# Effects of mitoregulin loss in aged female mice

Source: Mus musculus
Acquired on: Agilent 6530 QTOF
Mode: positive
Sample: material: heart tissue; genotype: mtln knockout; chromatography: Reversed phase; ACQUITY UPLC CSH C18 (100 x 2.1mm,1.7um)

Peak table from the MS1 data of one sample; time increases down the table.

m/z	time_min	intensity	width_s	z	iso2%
1646.519	13.84	2.0e3	5	1	65
866.818	13.85	1.0e4	6	1	19
885.862	13.85	7.9e3	6	-	-
1026.854	13.85	6.7e3	9	1	36
858.831	13.85	3.9e3	6	1	-
833.804	13.85	3.9e3	6	-	-
1639.475	13.85	2.2e3	5	1	-
801.697	13.85	2.0e3	6	1	-
910.790	13.87	1.8e4	6	1	-
827.715	13.87	1.6e4	5	-	-
1046.910	13.87	5.8e3	11	1	-
843.688	13.87	3.7e3	5	1	27
1060.926	13.87	3.6e3	11	1	34
1660.497	13.87	2.9e3	4	1	-
1641.510	13.87	2.0e3	3	-	-
962.821	13.88	1.3e4	6	1	-
1665.489	13.88	4.5e3	4	1	61
1658.447	13.88	3.8e3	4	1	-
1061.926	13.88	2.9e3	10	1	16
939.818	13.89	8.4e3	5	-	-
1691.504	13.89	2.7e3	5	1	75
856.753	13.89	2.4e3	4	-	-
837.758	13.89	2.4e3	9	1	-
869.704	13.90	1.3e4	6	1	26
1684.463	13.90	1.0e4	4	1	64
852.788	13.91	1.4e4	8	-	-
1679.512	13.91	3.9e3	6	1	73
895.722	13.92	2.4e4	10	1	-
369.353	13.92	5.8e3	10	1	-
356.352	13.92	2.4e3	51	-	-
666.623	13.94	2.8e3	9	1	-
1043.821	13.94	2.3e3	10	-	-
857.770	13.95	3.8e3	11	-	-
1042.816	13.97	3.1e3	10	-	-
903.490	14.00	1.4e4	6	-	-
883.784	14.00	5.6e3	13	1	-
601.523	14.00	2.3e3	9	-	-
1068.835	14.02	4.3e3	9	1	35
196.128	14.02	1.8e3	23	-	-
941.834	14.03	6.9e3	10	-	-
151.095	14.04	2.1e3	6	-	-
923.010	14.04	1.7e3	15	-	-
909.811	14.07	1.1e4	7	1	-
1000.877	14.07	2.2e3	7	-	-
938.823	14.09	1.9e4	10	1	-
283.175	14.09	5.0e3	45	-	-
990.742	14.09	1.8e3	5	-	-
947.751	14.10	1.1e4	14	-	-
948.774	14.10	8.1e3	14	1	-
856.779	14.10	3.2e3	7	-	-
1046.914	14.13	7.0e3	8	1	-
810.758	14.13	7.0e3	7	1	20
966.847	14.13	3.0e3	12	-	-
907.797	14.14	1.8e4	6	-	-
1006.883	14.14	7.3e3	8	1	-
945.738	14.14	6.1e3	5	-	-
921.859	14.14	5.8e3	4	-	-
1060.930	14.14	4.5e3	9	1	-
1032.897	14.14	3.7e3	9	1	-
992.871	14.14	2.4e3	11	1	-
971.752	14.15	2.0e4	6	1	50
881.775	14.15	7.0e3	6	-	-
751.564	14.15	2.7e3	23	-	-
1092.898	14.15	2.3e3	7	1	51
832.777	14.15	2.2e3	14	-	-
933.857	14.16	2.4e4	10	1	-
118.086	14.16	8.1e3	18	-	-
981.819	14.16	5.7e3	5	-	-
841.730	14.17	2.9e3	8	1	-
1016.022	14.17	1.7e3	8	1	36
1002.853	14.19	1.5e4	9	1	-
867.745	14.20	1.3e4	8	1	20
772.756	14.20	2.3e3	6	1	-
835.609	14.20	1.7e3	21	-	-
921.759	14.21	7.9e3	4	-	-
806.570	14.21	2.2e3	23	1	26
910.746	14.22	5.5e3	4	1	-
318.148	14.22	2.0e3	11	-	-
999.914	14.23	1.3e4	9	-	-
858.793	14.23	9.8e3	6	1	-
764.575	14.23	5.8e3	24	-	-
478.390	14.23	2.8e3	18	-	-
937.765	14.23	2.8e3	3	-	-
492.405	14.23	2.4e3	16	1	-
919.779	14.24	1.9e4	5	1	-
261.131	14.24	6.7e3	15	1	-
647.460	14.24	4.9e3	18	1	14
1077.884	14.24	2.8e3	6	1	38
211.193	14.24	2.6e3	11	-	-
1128.989	14.24	1.9e3	6	1	51
983.818	14.26	9.9e3	4	-	-
239.223	14.26	3.7e3	11	1	32
305.157	14.26	2.1e3	11	-	-
785.619	14.26	1.9e3	5	-	-
1023.915	14.27	2.0e4	13	1	17
1037.931	14.27	1.5e4	12	1	10
317.145	14.27	1.4e4	12	-	-
303.130	14.27	1.0e4	13	1	-
1048.927	14.27	7.5e3	9	1	31
913.769	14.27	7.0e3	5	-	-
974.766	14.27	6.9e3	13	1	-
1062.942	14.27	5.5e3	7	1	39
1028.868	14.27	5.2e3	9	1	38
999.775	14.27	3.7e3	8	-	-
391.285	14.27	3.4e3	18	-	-
860.827	14.27	2.6e3	4	-	-
940.831	14.28	1.9e4	8	1	-
331.161	14.28	7.1e3	11	1	-
225.209	14.28	4.6e3	10	1	34
765.579	14.28	3.4e3	21	-	-
993.894	14.28	2.7e3	6	-	-
834.603	14.30	2.5e3	30	-	-
886.829	14.30	2.4e3	5	-	-
1004.866	14.32	1.1e4	9	1	-
344.228	14.32	4.4e3	371	-	-
885.805	14.32	4.2e3	9	-	-
991.854	14.32	2.2e3	18	-	-
839.763	14.32	1.8e3	6	-	-
897.732	14.33	1.6e4	8	-	-
964.838	14.33	1.4e4	8	1	-
1688.488	14.33	6.4e3	4	1	68
865.783	14.33	3.9e3	6	1	-
1658.520	14.34	2.1e3	4	-	-
1683.530	14.35	9.8e3	4	1	69
919.839	14.35	4.0e3	7	-	-
859.771	14.35	2.6e3	4	-	-
577.518	14.36	4.1e3	6	1	-
1044.824	14.36	2.9e3	7	1	36
943.845	14.37	5.0e3	9	-	-
603.533	14.37	3.7e3	6	1	-
186.058	14.39	1.7e4	10	1	-
905.490	14.39	4.2e3	5	-	-
289.293	14.39	3.8e3	53	-	-
358.368	14.39	2.2e3	93	-	-
857.741	14.39	2.2e3	4	-	-
300.144	14.39	1.9e3	96	-	-
944.848	14.40	8.0e3	4	-	-
330.336	14.40	3.0e3	68	-	-
1070.836	14.40	2.9e3	6	1	-
923.745	14.42	2.0e4	7	1	-
239.149	14.42	1.5e4	54	1	-
316.321	14.42	8.7e3	54	-	-
283.174	14.42	5.0e3	4	-	-
196.128	14.43	1.9e3	33	-	-
911.832	14.45	1.7e4	5	-	-
925.771	14.45	5.9e3	7	-	-
386.378	14.45	2.2e3	5	-	-
1024.933	14.46	1.8e4	8	1	-
884.811	14.46	1.6e4	7	-	-
675.685	14.46	1.4e4	5	1	13
858.799	14.46	9.7e3	6	-	-
966.857	14.46	9.1e3	11	-	-
1333.333	14.46	7.5e3	5	1	51
1010.909	14.46	5.7e3	8	-	-
938.854	14.46	4.5e3	3	-	-
1027.985	14.46	3.2e3	4	-	-
1338.290	14.46	2.0e3	4	1	-
1057.676	14.46	1.7e3	4	-	-
940.841	14.47	1.2e4	5	-	-
875.796	14.47	1.2e4	28	-	-
1055.910	14.47	9.7e3	4	1	38
1143.016	14.47	7.3e3	4	1	39
1157.030	14.47	7.2e3	4	1	37
848.780	14.47	5.3e3	27	-	-
1038.946	14.48	1.1e4	9	-	-
808.781	14.48	4.2e3	6	1	-
785.620	14.48	2.2e3	5	1	-
1074.952	14.48	1.8e3	8	1	-
1022.919	14.49	8.5e3	6	1	-
1036.931	14.49	7.6e3	7	1	-
1062.949	14.49	4.6e3	6	1	-
344.230	14.49	4.4e3	10	-	-
838.791	14.51	1.7e4	6	-	-
869.764	14.51	8.3e3	5	1	31
1048.932	14.51	5.7e3	7	1	-
840.785	14.51	4.2e3	5	-	-
1088.958	14.51	1.7e3	8	1	-
895.780	14.52	2.0e4	6	1	-
1030.886	14.52	9.3e3	6	1	-
261.132	14.52	6.5e3	30	1	-
921.805	14.53	2.0e4	3	1	-
778.593	14.53	1.8e3	13	-	-
874.792	14.54	2.1e4	28	-	-
750.563	14.54	6.8e3	30	1	23
318.146	14.54	3.3e3	4	-	-
835.615	14.54	1.8e3	8	1	-
968.866	14.55	2.0e4	6	1	-
1039.950	14.55	8.0e3	11	-	-
1050.946	14.55	7.5e3	8	1	-
1064.960	14.55	6.1e3	6	1	-
792.781	14.55	4.9e3	4	1	-
849.782	14.55	3.5e3	27	-	-
1009.893	14.55	3.4e3	4	-	-
680.484	14.55	3.1e3	57	1	-
1090.972	14.55	2.8e3	4	1	-
663.458	14.55	2.7e3	30	-	-
1077.960	14.55	2.2e3	6	-	-
766.581	14.55	1.8e3	31	-	-
967.854	14.56	6.1e3	12	-	-
941.808	14.56	5.6e3	3	-	-
1020.920	14.56	4.3e3	4	1	-
992.873	14.58	7.9e3	8	1	-
995.900	14.58	3.6e3	4	-	-
1018.888	14.58	3.4e3	8	1	-
857.764	14.59	5.2e3	10	1	27
925.775	14.60	1.2e4	6	-	-
926.790	14.61	8.2e3	5	-	-
1062.895	14.61	5.7e3	4	1	-
605.554	14.61	1.7e3	5	1	-
959.881	14.62	2.5e4	4	-	-
1088.913	14.62	1.9e3	4	1	-
1040.964	14.64	2.3e4	8	1	29
915.839	14.64	2.1e3	3	-	-
912.839	14.65	2.2e4	9	1	-
985.899	14.66	8.0e3	4	-	-
1052.966	14.66	7.2e3	9	1	36
1066.977	14.66	6.1e3	10	-	-
856.798	14.66	2.1e3	6	-	-
1032.906	14.67	1.5e4	6	1	-
1076.957	14.67	3.5e3	6	-	-
1090.979	14.67	2.6e3	4	1	-
1058.929	14.67	2.2e3	9	1	-
835.612	14.67	2.1e3	22	-	-
866.826	14.68	1.2e4	4	-	-
810.796	14.68	1.1e4	4	1	17
922.010	14.68	5.6e3	30	-	-
865.828	14.68	5.0e3	4	-	-
841.764	14.68	4.8e3	6	-	-
819.788	14.68	2.0e3	4	-	-
305.157	14.68	1.9e3	19	-	-
947.911	14.69	1.7e4	3	-	-
867.803	14.69	1.1e4	5	1	29
897.797	14.69	5.7e3	16	-	-
1067.982	14.69	4.4e3	8	-	-
829.753	14.69	1.8e3	28	-	-
898.792	14.71	1.3e4	30	-	-
765.581	14.71	5.2e3	32	-	-
794.794	14.71	4.6e3	4	1	-
1093.995	14.71	2.5e3	13	-	-
1079.981	14.71	2.5e3	8	-	-
845.801	14.71	2.3e3	4	-	-
1034.924	14.72	1.5e4	10	-	-
548.506	14.72	1.1e4	20	-	-
998.934	14.72	5.6e3	6	1	-
1104.989	14.72	2.0e3	4	1	-
664.458	14.72	1.7e3	22	-	-
996.902	14.73	8.6e3	8	1	-
1020.910	14.73	5.8e3	10	1	-
1048.964	14.73	5.2e3	8	1	-
1061.956	14.73	2.9e3	9	-	-
1445.164	14.73	2.8e3	4	1	57
1074.976	14.73	2.8e3	8	1	-
846.780	14.73	1.8e3	8	-	-
937.831	14.74	2.0e4	4	-	-
912.825	14.74	1.0e4	4	1	-
1090.929	14.74	9.6e3	4	1	-
994.890	14.74	6.2e3	14	1	-
1022.930	14.74	5.9e3	10	1	-
927.809	14.74	3.5e3	4	-	-
1153.025	14.74	2.0e3	5	1	-
1211.120	14.74	1.8e3	10	1	44
810.602	14.74	1.8e3	18	-	-
856.763	14.74	1.7e3	14	-	-
792.563	14.74	1.7e3	30	-	-
963.860	14.75	1.7e4	4	-	-
992.927	14.75	1.6e4	5	-	-
950.913	14.75	1.3e4	5	1	-
1060.975	14.75	4.7e3	5	-	-
1179.034	14.75	3.1e3	6	1	-
1297.196	14.75	1.8e3	9	1	52
1192.058	14.75	1.8e3	4	-	-
940.871	14.77	2.3e4	8	1	-
1054.979	14.77	2.3e4	6	1	-
1059.003	14.77	1.2e4	12	1	-
1024.958	14.77	6.3e3	9	1	-
492.406	14.77	3.2e3	30	-	-
1068.994	14.78	2.1e4	6	1	-
1050.977	14.78	6.3e3	10	1	-
391.286	14.78	4.4e3	29	-	-
832.810	14.78	3.3e3	4	1	-
855.759	14.78	2.6e3	11	-	-
778.596	14.78	1.8e3	14	-	-
1010.920	14.79	2.1e4	7	1	-
1035.928	14.79	1.1e4	9	-	-
1080.990	14.79	3.9e3	10	1	-
858.819	14.79	3.6e3	4	1	-
1104.975	14.79	3.0e3	3	1	-
953.855	14.79	2.6e3	10	-	-
884.814	14.79	2.4e3	4	-	-
921.867	14.80	1.4e4	5	-	-
647.462	14.80	1.1e4	19	1	15
922.881	14.80	9.7e3	4	-	-
283.176	14.80	6.1e3	32	-	-
289.294	14.80	4.7e3	32	-	-
843.761	14.80	2.4e3	16	1	-
1119.014	14.80	2.1e3	12	1	95
974.925	14.81	2.3e4	9	-	-
942.887	14.81	2.3e4	6	1	-
838.825	14.81	1.7e4	4	1	21
1036.941	14.81	1.2e4	9	1	-
998.918	14.81	1.1e4	5	1	-
949.923	14.81	1.0e4	3	-	-
872.779	14.81	6.2e3	29	1	-
895.828	14.81	5.9e3	10	-	-
869.783	14.81	5.1e3	7	1	52
834.605	14.81	3.5e3	30	-	-
1095.006	14.81	3.3e3	9	1	-
289.115	14.81	3.2e3	19	-	-
1181.048	14.81	2.8e3	6	1	-
1155.034	14.81	2.6e3	4	1	-
954.865	14.81	2.6e3	9	-	-
847.804	14.81	2.4e3	4	-	-
388.256	14.81	2.2e3	56	-	-
565.562	14.81	1.8e3	13	1	-
823.793	14.81	1.7e3	9	-	-
1000.959	14.82	1.5e4	4	1	-
975.942	14.82	1.2e4	4	-	-
1026.978	14.82	7.2e3	5	1	-
912.851	14.82	5.6e3	4	1	-
846.802	14.82	2.2e3	3	-	-
812.652	14.82	2.0e3	13	-	-
1626.296	14.82	1.8e3	8	1	-
810.769	14.82	1.8e3	9	-	-
1103.010	14.82	1.8e3	7	1	-
992.914	14.84	1.8e4	4	1	-
1062.966	14.84	4.5e3	10	1	-
1076.991	14.84	3.2e3	8	1	-
883.787	14.84	2.9e3	7	1	-
822.789	14.84	1.9e3	9	-	-
1088.990	14.84	1.9e3	11	1	-
238.214	14.84	1.7e3	7	-	-
968.898	14.85	1.3e4	7	1	-
1019.960	14.85	1.0e4	4	1	-
764.578	14.85	9.5e3	30	-	-
1279.182	14.85	4.9e3	9	1	49
937.882	14.85	4.8e3	3	-	-
1052.992	14.85	4.4e3	7	1	-
811.624	14.85	2.8e3	10	-	-
812.642	14.85	2.1e3	6	-	-
807.579	14.85	1.8e3	26	-	-
1244.150	14.85	1.7e3	15	1	-
1012.935	14.86	2.6e4	5	1	-
1071.010	14.86	2.5e4	5	1	-
331.161	14.86	2.0e4	18	1	-
908.871	14.86	1.9e4	6	1	27
989.931	14.86	1.0e4	4	-	-
1005.959	14.86	8.4e3	11	1	-
1083.009	14.86	5.8e3	7	1	-
549.510	14.86	4.8e3	20	-	-
304.133	14.86	4.7e3	18	-	-
873.790	14.86	3.9e3	8	-	-
979.937	14.86	3.3e3	4	-	-
886.834	14.86	3.1e3	8	1	-
213.190	14.86	2.5e3	18	-	-
1125.052	14.86	2.3e3	6	1	-
1093.003	14.86	2.0e3	6	-	-
316.322	14.87	9.1e3	29	-	-
239.224	14.87	8.6e3	17	-	-
252.228	14.87	2.9e3	16	-	-
1141.046	14.87	2.8e3	6	1	65
1080.011	14.87	1.9e3	5	-	-
808.793	14.87	1.8e3	10	-	-
1097.021	14.88	1.3e4	5	1	-
1038.957	14.88	5.7e3	10	1	-
860.840	14.88	3.5e3	6	-	-
1213.001	14.88	3.3e3	4	1	-
806.574	14.88	3.1e3	30	-	-
835.807	14.88	2.5e3	3	1	-
326.255	14.88	2.2e3	18	-	-
1157.045	14.88	2.1e3	6	1	-
1183.063	14.88	2.1e3	9	1	-
225.209	14.90	1.2e4	17	1	39
478.391	14.90	4.0e3	32	-	-
1064.980	14.90	3.2e3	11	1	-
241.222	14.90	2.8e3	17	-	-
861.826	14.90	2.3e3	6	-	-
970.913	14.91	1.5e4	4	1	-
866.853	14.91	1.4e4	4	1	22
975.919	14.91	1.4e4	4	-	-
976.954	14.91	1.3e4	3	-	-
1000.935	14.91	1.3e4	4	1	-
1002.972	14.91	1.2e4	4	-	-
949.894	14.91	7.9e3	4	-	-
1028.992	14.91	7.7e3	4	-	-
344.229	14.91	5.9e3	25	-	-
923.847	14.91	5.2e3	6	-	-
1055.005	14.91	3.7e3	4	1	-
515.427	14.91	3.0e3	17	-	-
529.444	14.91	1.8e3	17	-	-
1109.021	14.91	1.8e3	8	1	-
211.194	14.92	7.3e3	18	1	-
924.830	14.92	4.5e3	9	-	-
501.411	14.92	2.8e3	17	-	-
927.832	14.92	2.7e3	9	-	-
487.395	14.92	1.8e3	18	-	-
284.179	14.92	1.7e3	8	-	-
1021.947	14.93	3.1e3	6	-	-
242.284	14.93	3.0e3	90	-	-
358.369	14.93	2.2e3	29	-	-
847.789	14.93	2.0e3	4	-	-
